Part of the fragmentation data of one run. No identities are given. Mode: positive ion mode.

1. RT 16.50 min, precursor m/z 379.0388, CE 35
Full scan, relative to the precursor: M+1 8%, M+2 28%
idx|mz|Height
1|310.9403|100
2|309.9944|100

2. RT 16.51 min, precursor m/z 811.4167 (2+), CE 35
idx|mz|Height
1|1223.6365|4
2|1222.4980|11
3|1221.5419|8
4|1166.4663|6
5|1165.4292|19
6|1164.4011|20
7|1066.3962|10
8|1065.4299|7
9|994.2976|3
10|793.9658|7
11|793.0873|5
12|788.8799|4
13|788.1041|16
14|737.4338|20
15|736.6249|100
16|728.0754|7
17|723.4628|6
18|722.6498|16
19|680.9687|17
20|680.0672|68
21|666.8851|5
22|666.0685|23

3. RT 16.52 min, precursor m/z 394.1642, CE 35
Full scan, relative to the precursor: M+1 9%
idx|mz|Height
1|319.1389|13
2|265.0688|100
3|248.0677|44
4|247.3059|6
5|230.1258|10
6|162.1499|10

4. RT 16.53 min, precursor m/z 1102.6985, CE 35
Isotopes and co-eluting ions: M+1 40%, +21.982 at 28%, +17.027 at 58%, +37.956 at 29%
idx|mz|Height
1|1084.5426|34
2|1074.3843|5
3|1044.3915|32
4|1043.6914|7
5|989.4597|5
6|893.2603|7
7|892.1550|9
8|746.3892|5
9|666.2269|100
10|665.1883|80
11|648.2203|29
12|647.2195|24
13|608.3313|11
14|607.1938|7
15|537.3210|5
16|505.3168|5
17|504.2284|7
18|487.1838|8
19|486.2071|23
20|485.2452|22
21|392.2910|6
22|339.1364|9

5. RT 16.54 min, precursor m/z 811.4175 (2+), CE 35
idx|mz|Height
1|1223.3999|5
2|1222.4873|11
3|1221.4907|16
4|1166.4790|6
5|1165.4845|22
6|1164.4844|30
7|1066.4489|9
8|1065.3787|15
9|995.4772|5
10|994.4624|7
11|793.5166|11
12|788.0106|21
13|736.9861|100
14|736.2252|73
15|728.4752|5
16|727.5904|13
17|722.6413|27
18|680.8182|16
19|680.0103|98
20|666.8759|7
21|666.0616|34
22|657.6015|5

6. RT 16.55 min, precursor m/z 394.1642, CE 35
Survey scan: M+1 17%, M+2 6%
idx|mz|Height
1|319.1964|13
2|265.1025|100
3|248.0024|46
4|230.0466|11
5|162.1033|9

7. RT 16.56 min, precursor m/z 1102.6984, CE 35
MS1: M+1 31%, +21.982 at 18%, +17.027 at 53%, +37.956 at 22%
idx|mz|Height
1|1084.5610|32
2|1083.8385|4
3|1045.3077|4
4|1044.5850|36
5|1043.9420|13
6|989.3279|7
7|893.3314|14
8|892.2238|7
9|834.5370|4
10|746.4498|5
11|666.2139|100
12|665.2125|67
13|648.2274|27
14|647.2194|24
15|608.2898|11
16|607.2936|5
17|504.2662|7
18|487.1461|6
19|486.2308|16
20|485.2958|12
21|372.1033|4
22|339.1833|7

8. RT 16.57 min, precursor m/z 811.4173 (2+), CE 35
idx|mz|Height
1|1222.5259|8
2|1221.4558|10
3|1166.4878|5
4|1165.4895|16
5|1164.3743|18
6|1066.4087|6
7|1065.3658|8
8|994.3713|5
9|793.5568|8
10|792.7847|3
11|788.9473|4
12|788.0722|12
13|737.4680|19
14|736.5805|100
15|727.7050|6
16|722.6953|18
17|681.0021|12
18|680.0577|72
19|666.4798|19
20|665.7482|12

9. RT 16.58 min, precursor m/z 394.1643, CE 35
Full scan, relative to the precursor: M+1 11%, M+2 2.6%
idx|mz|Height
1|319.1101|12
2|265.0739|100
3|248.1069|43
4|247.0133|3
5|230.1323|10
6|162.1475|9

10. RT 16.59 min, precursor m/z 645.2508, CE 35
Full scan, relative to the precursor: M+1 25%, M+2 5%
idx|mz|Height
1|626.9534|22
2|465.0145|68
3|303.1331|100
4|285.2321|32
5|267.2364|28

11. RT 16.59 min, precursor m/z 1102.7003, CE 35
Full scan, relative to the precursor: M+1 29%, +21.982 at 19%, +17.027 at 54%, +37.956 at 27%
idx|mz|Height
1|1084.4668|39
2|1044.4912|27
3|1043.8727|8
4|989.2747|6
5|971.4706|6
6|893.3737|8
7|892.4751|6
8|860.2925|5
9|835.3588|10
10|746.3589|4
11|666.2181|100
12|665.2140|68
13|648.2729|27
14|647.2314|19
15|632.8499|5
16|608.3275|7
17|607.4608|11
18|486.2111|17
19|485.4534|22
20|391.3171|5
21|340.1870|4
22|339.1774|7

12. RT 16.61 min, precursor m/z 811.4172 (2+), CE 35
idx|mz|Height
1|1222.5323|14
2|1221.5356|9
3|1166.4746|7
4|1165.4932|22
5|1164.4812|16
6|1067.4105|4
7|1066.3936|10
8|1065.3511|8
9|995.4449|4
10|793.8876|8
11|788.3311|24
12|737.3770|29
13|736.6758|100
14|727.9568|9
15|723.3942|8
16|722.6548|17
17|681.4466|5
18|680.4295|69
19|679.7703|32
20|671.5149|5
21|666.8925|7
22|666.1887|27

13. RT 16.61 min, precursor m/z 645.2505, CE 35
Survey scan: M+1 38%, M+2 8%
idx|mz|Height
1|626.8130|26
2|482.8013|4
3|464.9940|56
4|303.0856|100
5|285.2289|36
6|267.1375|29

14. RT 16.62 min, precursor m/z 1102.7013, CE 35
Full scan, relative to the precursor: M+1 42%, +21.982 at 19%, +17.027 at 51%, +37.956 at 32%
idx|mz|Height
1|1084.5859|40
2|1044.4630|33
3|989.4664|5
4|971.3260|10
5|893.3112|8
6|892.3829|5
7|746.6064|4
8|666.1728|100
9|665.1676|71
10|648.3810|29
11|647.3060|29
12|633.2219|4
13|608.2948|17
14|607.2042|11
15|536.0830|4
16|514.2919|9
17|505.1136|5
18|504.1799|7
19|486.3635|20
20|485.2489|24
21|391.2884|4
22|357.2266|4

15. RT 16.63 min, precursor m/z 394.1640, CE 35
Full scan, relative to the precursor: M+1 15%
idx|mz|Height
1|375.9833|3
2|319.2240|12
3|265.0276|100
4|247.9566|48
5|230.0914|8
6|162.0845|9

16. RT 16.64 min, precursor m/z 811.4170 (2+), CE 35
idx|mz|Height
1|1222.4584|9
2|1221.4517|9
3|1166.5142|6
4|1165.4351|16
5|1164.4180|21
6|1066.4584|8
7|1065.4119|10
8|994.3752|4
9|793.9574|5
10|793.1796|8
11|789.0511|3
12|788.1219|17
13|737.3630|23
14|736.5600|100
15|727.9069|7
16|723.5029|5
17|722.5803|21
18|680.4534|46
19|679.7184|37
20|671.4648|4
21|666.0401|22
22|308.2132|4

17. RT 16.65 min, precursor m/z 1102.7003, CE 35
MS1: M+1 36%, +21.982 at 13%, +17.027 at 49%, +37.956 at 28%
idx|mz|Height
1|1084.4155|45
2|1044.4962|22
3|1043.8265|6
4|988.9076|5
5|971.1954|6
6|893.3495|3
7|892.3712|8
8|875.2756|4
9|835.2837|8
10|666.2947|100
11|665.1780|64
12|648.3965|20
13|647.3621|18
14|632.2014|6
15|620.4722|5
16|608.3007|9
17|607.2194|10
18|514.3701|4
19|487.1206|8
20|486.3593|17
21|485.2572|18
22|339.1701|7

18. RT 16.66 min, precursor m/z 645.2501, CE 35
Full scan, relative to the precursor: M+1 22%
idx|mz|Height
1|630.0396|3
2|627.2234|17
3|626.5959|20
4|613.1987|4
5|465.0284|44
6|455.2836|3
7|303.0253|100
8|285.1837|28
9|267.2227|31
10|241.1552|3

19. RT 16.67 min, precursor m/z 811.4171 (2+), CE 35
idx|mz|Height
1|1222.5139|8
2|1221.5714|8
3|1166.5703|4
4|1165.5187|14
5|1164.4910|20
6|1066.4125|7
7|1065.4132|9
8|994.3713|4
9|793.8580|4
10|793.1656|7
11|788.0807|14
12|737.4986|15
13|736.5744|100
14|727.5475|5
15|722.6351|20
16|681.0083|12
17|680.0306|67
18|666.5029|16
19|665.7934|11

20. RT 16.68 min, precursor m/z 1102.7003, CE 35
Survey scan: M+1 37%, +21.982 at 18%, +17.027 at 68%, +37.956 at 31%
idx|mz|Height
1|1084.6514|43
2|1083.7515|10
3|1044.3542|26
4|1043.6293|6
5|989.3975|4
6|971.2196|7
7|893.1594|11
8|892.2286|12
9|835.4668|7
10|666.1575|100
11|665.2466|75
12|648.3445|26
13|647.1400|22
14|608.2570|7
15|607.3098|11
16|514.2661|4
17|504.2512|7
18|487.3045|5
19|486.3065|29
20|485.2935|15
21|356.9496|5
22|339.2866|10

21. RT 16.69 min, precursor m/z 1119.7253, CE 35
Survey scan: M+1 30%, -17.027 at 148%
idx|mz|Height
1|906.2299|53
2|712.3757|100
3|642.9288|34
4|616.2250|40
5|420.2550|98

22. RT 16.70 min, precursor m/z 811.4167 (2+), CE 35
idx|mz|Height
1|1222.4902|16
2|1221.4229|6
3|1166.4280|5
4|1165.4935|17
5|1164.4907|19
6|1066.3177|9
7|1065.3239|8
8|995.4326|4
9|994.4180|5
10|793.5425|6
11|789.0248|6
12|788.2037|18
13|737.4345|35
14|736.6172|100
15|728.0142|9
16|723.4129|5
17|722.7535|19
18|680.9319|18
19|680.0912|72
20|671.5422|5
21|666.9564|8
22|666.0424|25

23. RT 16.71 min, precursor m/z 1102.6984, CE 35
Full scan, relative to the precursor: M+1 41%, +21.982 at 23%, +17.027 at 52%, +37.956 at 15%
idx|mz|Height
1|1084.6899|28
2|1083.9331|10
3|1044.4695|22
4|1043.8187|6
5|989.2241|8
6|971.3601|5
7|893.3566|8
8|892.6031|9
9|666.2888|100
10|665.1694|98
11|648.2584|32
12|647.1553|27
13|608.2271|7
14|607.2401|8
15|505.3457|4
16|504.0280|6
17|487.2690|8
18|486.2212|17
19|485.3846|20
20|391.2659|6
21|340.1729|6
22|339.2733|9

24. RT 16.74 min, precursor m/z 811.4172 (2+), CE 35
idx|mz|Height
1|1222.4446|8
2|1221.4387|10
3|1166.4889|6
4|1165.4504|15
5|1164.4076|19
6|1066.4470|6
7|1065.3754|12
8|994.4123|6
9|793.7822|7
10|793.0284|7
11|788.9414|4
12|788.0696|16
13|737.4732|18
14|736.5406|100
15|727.6544|7
16|723.0195|13
17|722.2604|8
18|681.0148|15
19|680.0398|67
20|667.0132|4
21|666.1154|24
22|308.1864|4

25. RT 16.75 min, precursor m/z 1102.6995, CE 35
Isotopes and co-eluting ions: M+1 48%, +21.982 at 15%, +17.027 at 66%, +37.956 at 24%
idx|mz|Height
1|1084.5450|42
2|1083.8308|5
3|1044.4177|33
4|989.4858|7
5|971.4669|7
6|893.3734|8
7|892.3484|11
8|835.3571|5
9|666.3143|100
10|665.2418|79
11|648.2904|28
12|647.1663|15
13|633.3260|5
14|632.2236|7
15|608.1823|10
16|607.1833|9
17|514.0139|5
18|487.2871|4
19|486.2749|16
20|485.3032|12
21|340.2653|5
22|339.2961|5

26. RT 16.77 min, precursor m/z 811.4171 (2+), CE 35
idx|mz|Height
1|1223.5199|4
2|1222.4775|13
3|1221.4873|11
4|1166.4641|7
5|1165.4485|20
6|1164.4937|19
7|1066.4213|9
8|1065.3568|11
9|995.3528|4
10|994.3137|4
11|793.6402|15
12|789.0196|9
13|788.2210|17
14|737.8961|6
15|736.9618|100
16|736.2568|37
17|728.1143|10
18|722.7415|18
19|680.4597|65
20|679.7302|37
21|666.8591|7
22|666.1252|23

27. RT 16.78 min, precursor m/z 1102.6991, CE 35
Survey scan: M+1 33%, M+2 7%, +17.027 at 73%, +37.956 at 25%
idx|mz|Height
1|1084.4197|51
2|1044.2698|33
3|989.5208|6
4|893.3842|8
5|892.4838|10
6|876.2280|4
7|874.4602|7
8|745.6779|5
9|666.2485|100
10|665.2369|88
11|648.2631|29
12|647.1922|32
13|620.4599|5
14|608.4221|13
15|607.2045|8
16|514.0283|8
17|504.1143|7
18|486.3405|17
19|485.3513|19
20|392.1563|4
21|372.2382|5
22|339.1011|4

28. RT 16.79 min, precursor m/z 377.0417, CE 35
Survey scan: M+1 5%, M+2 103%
idx|mz|Height
1|308.9611|100
2|307.9704|78

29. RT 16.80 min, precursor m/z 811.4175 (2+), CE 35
idx|mz|Height
1|1222.4712|12
2|1221.4169|17
3|1166.4359|7
4|1165.4619|22
5|1164.4675|30
6|1066.4397|9
7|1065.4176|13
8|994.3459|6
9|793.0257|9
10|788.5182|19
11|787.8775|14
12|737.9283|5
13|736.9274|100
14|736.2774|72
15|728.0854|10
16|723.4229|8
17|722.5753|26
18|680.4398|67
19|679.7526|50
20|671.3754|6
21|666.0702|31
22|308.2094|6

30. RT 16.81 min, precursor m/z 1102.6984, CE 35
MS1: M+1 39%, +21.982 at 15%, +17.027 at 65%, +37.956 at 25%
idx|mz|Height
1|1084.6553|38
2|1083.8726|7
3|1044.3987|37
4|1043.3093|5
5|893.3260|11
6|892.4559|8
7|875.5137|6
8|835.2500|5
9|745.7130|6
10|666.3170|100
11|665.2567|74
12|648.3105|28
13|647.2814|32
14|608.2034|10
15|607.2086|9
16|580.3511|5
17|514.2778|5
18|504.2195|7
19|486.2643|20
20|485.2214|17
21|392.3597|5
22|339.1210|7

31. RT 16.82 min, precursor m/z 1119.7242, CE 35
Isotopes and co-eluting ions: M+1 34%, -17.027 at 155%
idx|mz|Height
1|985.3977|100

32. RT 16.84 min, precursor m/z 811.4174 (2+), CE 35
idx|mz|Height
1|1222.4797|7
2|1221.5090|11
3|1166.4211|4
4|1165.4346|13
5|1164.4564|19
6|1066.3665|6
7|1065.3772|8
8|994.3911|5
9|793.9761|4
10|793.1451|8
11|788.9482|4
12|788.0072|17
13|737.4280|15
14|736.5722|100
15|728.4619|3
16|727.6420|6
17|723.5416|5
18|722.5989|16
19|680.9995|12
20|680.3375|35
21|679.7278|34
22|666.1033|23

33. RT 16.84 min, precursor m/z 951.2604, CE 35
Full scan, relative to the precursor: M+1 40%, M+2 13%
idx|mz|Height
1|915.2202|3
2|818.7121|32
3|788.9618|5
4|774.5198|5
5|656.8519|29
6|495.0397|59
7|487.1602|8
8|333.2256|100
9|317.8737|9

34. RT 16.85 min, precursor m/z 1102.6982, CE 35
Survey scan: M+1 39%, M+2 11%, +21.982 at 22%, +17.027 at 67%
idx|mz|Height
1|1084.5803|42
2|1083.7148|6
3|1044.4851|20
4|989.4324|12
5|893.4084|14
6|892.3286|10
7|834.2676|6
8|666.1960|100
9|665.1666|77
10|648.2681|26
11|647.2277|19
12|608.2620|9
13|607.1962|12
14|537.3264|4
15|536.2779|4
16|504.0355|7
17|487.2113|10
18|486.3099|21
19|485.3868|16
20|391.3077|7
21|340.2232|6
22|339.2196|6

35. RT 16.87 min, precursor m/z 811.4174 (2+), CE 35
idx|mz|Height
1|1223.4282|3
2|1222.4519|8
3|1221.4951|12
4|1166.5476|4
5|1165.5083|14
6|1164.4855|20
7|1066.4250|6
8|1065.3679|9
9|995.3725|4
10|994.3931|6
11|793.9730|4
12|793.0936|7
13|788.0765|18
14|737.4106|14
15|736.5569|100
16|727.6357|6
17|723.0093|9
18|722.3742|11
19|680.9460|10
20|680.0479|67
21|666.0573|21
22|308.2144|4

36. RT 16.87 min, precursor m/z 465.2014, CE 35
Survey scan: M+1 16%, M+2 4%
idx|mz|Height
1|447.1097|100
2|429.1670|17
3|348.1570|16
4|219.1575|11
5|201.0968|9

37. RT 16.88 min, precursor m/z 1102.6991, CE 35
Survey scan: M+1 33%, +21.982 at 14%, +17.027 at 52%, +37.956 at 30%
idx|mz|Height
1|1084.4597|39
2|1044.2446|44
3|989.4572|7
4|971.4618|12
5|893.3549|11
6|892.3043|12
7|860.4316|9
8|835.2697|6
9|666.2422|100
10|665.2111|75
11|648.3015|25
12|647.1604|11
13|608.3681|16
14|607.2369|9
15|514.2386|5
16|505.2206|5
17|504.1609|7
18|487.2238|5
19|486.2866|27
20|485.3787|13
21|391.0966|4
22|339.0408|7

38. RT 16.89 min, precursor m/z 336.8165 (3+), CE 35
idx|mz|Height
1|469.3575|100
2|460.3714|14
3|455.8385|32
4|455.2000|66
5|446.3568|49
6|437.4043|9
7|432.3902|45
8|423.8429|4
9|423.1766|5
10|418.2964|4
11|410.8935|12
12|397.3674|5
13|396.6297|8
14|321.5944|100
15|315.6630|20
16|309.9282|10
17|306.2392|4
18|303.9109|14
19|301.5336|4
20|297.9558|14
21|294.6845|6
22|288.5261|8

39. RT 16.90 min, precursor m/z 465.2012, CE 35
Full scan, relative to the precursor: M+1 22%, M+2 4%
idx|mz|Height
1|447.1033|100
2|429.1571|16
3|348.1339|15
4|219.2278|11
5|201.1241|9

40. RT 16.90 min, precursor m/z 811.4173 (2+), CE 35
idx|mz|Height
1|1222.4664|8
2|1221.4502|10
3|1166.4846|4
4|1165.5125|13
5|1164.4390|22
6|1066.4214|5
7|1065.4077|10
8|994.3596|5
9|793.3882|6
10|792.7675|4
11|788.1112|15
12|737.4258|15
13|736.5417|100
14|723.4285|4
15|722.6480|16
16|680.9367|12
17|680.0705|67
18|666.5022|15
19|665.8242|12
20|308.1706|3

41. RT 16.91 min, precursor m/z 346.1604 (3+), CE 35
idx|mz|Height
1|469.3004|100
2|460.3133|29
3|446.3838|22
4|437.4532|10
5|410.7890|7
6|396.9644|3
7|330.9747|43
8|319.2680|6
9|313.2775|4
10|307.2942|7
11|297.9224|7

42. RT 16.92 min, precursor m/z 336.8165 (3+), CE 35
idx|mz|Height
1|469.3437|74
2|460.9075|4
3|460.2550|13
4|455.3408|100
5|451.4174|5
6|446.3559|34
7|437.0937|7
8|432.3787|40
9|423.3912|7
10|410.6290|6
11|396.8558|7
12|327.5891|3
13|324.9666|4
14|321.6389|98
15|316.0719|6
16|315.3164|13
17|309.7571|8
18|306.3650|3
19|303.9368|9
20|297.8612|9
21|294.6437|5
22|288.6414|15

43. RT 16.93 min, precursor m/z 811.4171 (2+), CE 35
idx|mz|Height
1|1222.4329|10
2|1221.5127|9
3|1166.5308|6
4|1165.4810|19
5|1164.4279|16
6|1066.5200|8
7|1065.3850|7
8|995.4046|4
9|994.4246|5
10|794.0286|6
11|793.0567|7
12|788.5090|15
13|787.7189|6
14|737.4382|18
15|736.6375|100
16|727.5633|6
17|723.5011|5
18|722.6547|16
19|680.9686|13
20|680.0811|68
21|666.8891|6
22|666.0700|23

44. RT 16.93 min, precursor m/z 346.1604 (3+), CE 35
idx|mz|Height
1|469.3697|100
2|460.3174|27
3|446.3645|20
4|437.2256|4
5|410.5849|3
6|396.6654|3
7|331.0022|39
8|319.3030|6
9|313.3141|4
10|307.2512|5
11|297.9352|6

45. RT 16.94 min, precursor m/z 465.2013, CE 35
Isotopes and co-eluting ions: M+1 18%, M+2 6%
idx|mz|Height
1|447.1332|100
2|429.1770|16
3|348.0932|16
4|219.2425|11
5|201.1461|9

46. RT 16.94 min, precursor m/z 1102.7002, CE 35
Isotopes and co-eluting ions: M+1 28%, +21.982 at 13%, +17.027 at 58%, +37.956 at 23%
idx|mz|Height
1|1084.6384|32
2|1044.4452|35
3|1043.7661|6
4|989.2816|10
5|971.3971|5
6|893.4381|12
7|892.4161|6
8|666.3177|100
9|665.2947|75
10|648.3824|29
11|647.2346|18
12|633.3220|4
13|608.3292|11
14|607.2031|10
15|515.0838|5
16|504.1507|7
17|487.2134|5
18|486.2004|18
19|485.3022|12
20|372.2719|4
21|357.3085|4
22|339.0990|4

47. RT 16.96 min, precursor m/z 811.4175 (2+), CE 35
idx|mz|Height
1|1222.4580|8
2|1221.4792|11
3|1166.5430|4
4|1165.4662|16
5|1164.4783|19
6|1066.4218|6
7|1065.3436|10
8|994.3644|5
9|794.1022|5
10|792.9947|7
11|788.4297|10
12|787.7021|7
13|737.4550|18
14|736.5716|100
15|728.1668|6
16|727.3929|4
17|723.4825|4
18|722.6389|18
19|680.4396|50
20|679.7488|35
21|666.8841|4
22|666.0817|25

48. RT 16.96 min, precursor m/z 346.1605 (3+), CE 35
idx|mz|Height
1|469.3526|100
2|460.3172|34
3|446.3630|27
4|437.4225|5
5|410.7997|5
6|330.9724|50
7|324.9862|3
8|319.2921|4
9|313.2989|6
10|307.2912|10
11|298.0582|12

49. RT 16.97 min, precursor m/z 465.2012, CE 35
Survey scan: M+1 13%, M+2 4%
idx|mz|Height
1|447.1094|100
2|429.0714|17
3|348.1561|16
4|219.2013|9
5|201.2241|8

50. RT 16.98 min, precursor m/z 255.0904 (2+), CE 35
idx|mz|Height
1|308.0888|83
2|246.5919|13
3|233.1486|3
4|223.6666|3
5|202.0617|100
6|179.0631|12
7|148.0573|3
8|130.2236|3

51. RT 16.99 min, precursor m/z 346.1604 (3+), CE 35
idx|mz|Height
1|469.3393|100
2|460.3365|34
3|446.3719|31
4|437.5104|4
5|410.6436|4
6|331.0014|55
7|324.9285|3
8|319.3098|3
9|313.2305|7
10|307.3369|8
11|298.0850|11

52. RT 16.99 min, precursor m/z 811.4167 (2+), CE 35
idx|mz|Height
1|1222.4340|9
2|1221.4146|9
3|1166.4883|4
4|1165.4678|15
5|1164.4861|18
6|1066.4641|5
7|1065.4952|9
8|994.2772|6
9|794.1083|5
10|793.0889|7
11|788.6734|9
12|787.8954|8
13|737.4857|22
14|736.5311|100
15|727.6412|4
16|723.1465|13
17|722.3384|7
18|680.9795|12
19|680.0734|67
20|666.9371|4
21|666.0623|22
22|308.2763|3

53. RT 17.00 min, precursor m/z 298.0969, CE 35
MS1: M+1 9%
idx|mz|Height
1|163.1363|6
2|136.0550|100

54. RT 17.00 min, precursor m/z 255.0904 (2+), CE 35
idx|mz|Height
1|308.0934|84
2|246.5799|13
3|233.2005|4
4|223.6386|4
5|202.1231|100
6|179.1558|12
7|130.1847|3

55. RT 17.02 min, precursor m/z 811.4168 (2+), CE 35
idx|mz|Height
1|1222.4490|11
2|1221.4034|12
3|1165.4497|16
4|1164.4530|22
5|1066.5103|5
6|1065.3990|8
7|995.3195|4
8|994.3683|5
9|793.9741|4
10|793.1846|6
11|788.9175|5
12|787.9684|16
13|737.4169|20
14|736.5413|100
15|727.6380|6
16|723.2918|5
17|722.6402|16
18|680.9031|17
19|680.0158|72
20|666.8787|7
21|666.0626|24
22|308.2599|4

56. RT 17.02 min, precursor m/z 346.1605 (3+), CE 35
idx|mz|Height
1|469.3196|100
2|460.3469|35
3|446.3078|30
4|437.4655|6
5|410.8107|7
6|330.9738|56
7|324.8427|3
8|313.0886|4
9|307.3295|8
10|297.9490|12

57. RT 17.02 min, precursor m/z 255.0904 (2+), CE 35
idx|mz|Height
1|308.0326|81
2|246.5690|13
3|233.2016|4
4|223.6587|4
5|202.1092|100
6|179.0792|11

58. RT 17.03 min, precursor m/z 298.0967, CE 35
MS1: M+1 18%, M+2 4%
idx|mz|Height
1|163.0147|6
2|136.0645|100

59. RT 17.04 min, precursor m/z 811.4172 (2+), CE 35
idx|mz|Height
1|1223.4374|4
2|1222.4633|8
3|1221.4476|10
4|1166.4045|5
5|1165.4805|15
6|1164.4452|19
7|1066.4324|5
8|1065.4211|8
9|994.3655|5
10|793.8301|4
11|793.0614|6
12|788.4999|12
13|787.8259|7
14|737.3914|16
15|736.5831|100
16|727.5723|6
17|723.0583|11
18|722.3405|9
19|681.0109|12
20|680.0379|64
21|667.0138|4
22|666.0458|24

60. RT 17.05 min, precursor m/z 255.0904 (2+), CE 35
idx|mz|Height
1|308.0787|81
2|246.5538|15
3|233.1512|3
4|223.7074|5
5|202.1450|100
6|179.1159|13
7|148.1564|4

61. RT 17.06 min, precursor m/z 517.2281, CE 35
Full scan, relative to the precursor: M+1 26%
idx|mz|Height
1|505.5971|12
2|498.9800|5
3|456.2318|5
4|426.2479|4
5|418.2277|4
6|389.0974|9
7|385.1765|100
8|369.9609|4
9|361.6885|7
10|355.2957|11
11|286.0291|7
12|259.3113|6
13|241.2796|11
14|223.1896|30

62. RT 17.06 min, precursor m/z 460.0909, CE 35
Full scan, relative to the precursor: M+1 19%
idx|mz|Height
1|338.8046|31
2|147.0668|100

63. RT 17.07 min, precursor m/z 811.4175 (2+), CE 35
idx|mz|Height
1|1223.4015|4
2|1222.4517|9
3|1221.4486|10
4|1166.4625|5
5|1165.4462|16
6|1164.5243|17
7|1066.3949|7
8|1065.3752|8
9|995.4301|4
10|994.4888|5
11|793.2380|6
12|788.1464|15
13|737.3890|18
14|736.6168|100
15|727.7227|9
16|723.5237|3
17|722.7261|16
18|680.5591|49
19|679.8242|35
20|666.9747|7
21|666.0799|24
22|308.2389|4

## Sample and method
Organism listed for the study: Spinacia oleracea
Mass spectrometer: LTQ-FT (Thermo Fisher Scientific)
Sample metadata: treatment: UV cut film; tissue: leaf; cultivar: Nihon
